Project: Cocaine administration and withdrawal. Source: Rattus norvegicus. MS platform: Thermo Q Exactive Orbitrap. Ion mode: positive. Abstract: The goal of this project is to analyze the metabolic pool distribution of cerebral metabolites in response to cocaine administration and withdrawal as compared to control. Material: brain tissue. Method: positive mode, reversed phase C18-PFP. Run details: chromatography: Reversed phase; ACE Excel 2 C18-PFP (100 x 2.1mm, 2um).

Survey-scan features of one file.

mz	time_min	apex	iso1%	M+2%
552.8	2.56	1.1e6	-	-
592.9	2.56	2.3e5	45	-
736.6	2.56	1.9e5	-	-
365.0	2.56	1.6e5	-	-
591.0	2.56	1.5e5	-	-
169.2	2.57	9.3e6	-	-
186.0	2.57	3.1e6	22	3
170.2	2.57	2.2e6	12	-
359.0	2.57	6.2e5	-	-
337.8	2.57	4.7e5	26	4
442.5	2.57	3.9e5	-	-
360.0	2.57	3.3e5	-	-
593.6	2.57	2.9e5	-	-
191.2	2.57	2.6e5	-	-
447.0	2.57	2.3e5	-	-
432.6	2.57	2.1e5	-	-
552.2	2.57	1.9e5	-	-
447.9	2.57	1.7e5	37	-
358.3	2.57	1.7e5	-	-
363.3	2.57	1.4e5	-	-
361.1	2.57	1.4e5	-	-
168.2	2.57	2.0e6	-	-
336.8	2.57	7.4e5	-	-
352.8	2.58	4.2e5	29	-
351.9	2.58	2.5e5	-	-
597.7	2.58	2.1e5	20	-
261.2	2.59	4.9e5	13	-
185.1	2.59	7.2e6	-	-
368.9	2.59	2.9e6	18	4
202.0	2.59	1.1e6	12	-
385.6	2.59	3.9e5	16	-
201.4	2.59	3.1e5	-	-
391.0	2.59	2.5e5	30	-
207.2	2.59	1.9e5	15	-
606.0	2.59	1.5e5	-	-
367.9	2.60	4.0e5	-	-
384.7	2.60	1.3e5	-	-
531.9	2.61	1.5e5	-	-
584.7	2.61	1.3e5	-	-
523.9	2.62	2.6e5	35	-
531.6	2.62	1.5e5	-	-
401.8	2.62	1.8e5	-	-
599.6	2.62	1.5e5	31	-
415.7	2.64	3.1e6	14	3
357.0	2.64	2.0e6	19	3
567.0	2.64	4.0e5	-	-
414.0	2.64	3.1e5	-	-
453.8	2.64	1.5e5	-	-
755.5	2.64	1.3e5	42	-
831.0	2.64	1.5e5	78	26
344.2	2.66	4.9e5	15	4
235.2	2.66	6.3e5	15	2
375.1	2.68	1.8e5	21	-
627.7	2.68	1.3e5	-	-
488.7	2.69	9.1e5	-	-
651.1	2.69	3.7e5	-	-
195.9	2.69	1.3e5	-	-
429.9	2.70	5.8e5	-	-
644.1	2.71	3.8e5	-	-
190.1	2.71	2.8e5	19	-
302.3	2.71	2.7e5	21	-
251.1	2.71	1.8e5	14	-
588.0	2.71	1.8e5	26	-
268.0	2.71	1.6e5	-	-
449.7	2.72	2.4e5	36	-
362.0	2.73	3.0e6	20	-
364.1	2.73	1.0e6	18	5
400.8	2.73	7.8e5	23	16
200.1	2.74	4.1e7	11	30
398.7	2.74	1.1e6	39	-
398.0	2.74	1.9e5	-	-
347.9	2.74	1.3e5	-	-
699.0	2.74	2.6e5	-	-
559.4	2.74	1.8e5	22	-
875.2	2.75	5.8e5	8	-
656.6	2.76	2.1e6	-	-
874.8	2.76	5.4e5	21	-
716.4	2.76	2.5e5	7	-
525.5	2.76	7.0e5	-	-
669.8	2.76	3.2e5	-	-
661.1	2.76	1.4e5	38	20
502.9	2.77	4.8e5	11	-
96.0	2.77	2.6e5	-	-
670.2	2.77	2.0e5	-	-
660.5	2.78	4.1e5	-	-
618.4	2.78	1.3e5	-	-
495.7	2.78	8.2e5	-	-
373.1	2.78	1.5e5	24	-
180.1	2.78	1.3e5	-	-
539.2	2.79	3.2e5	29	16
245.1	2.79	2.8e5	16	9
643.0	2.79	2.6e5	-	-
536.2	2.81	3.0e5	-	-
655.8	2.81	1.8e5	-	-
149.1	2.81	1.4e5	-	-
652.5	2.81	1.3e5	-	-
563.7	2.81	1.2e5	-	-
388.2	2.82	4.5e5	22	5
652.2	2.82	1.5e5	-	-
970.3	2.82	6.7e5	-	-
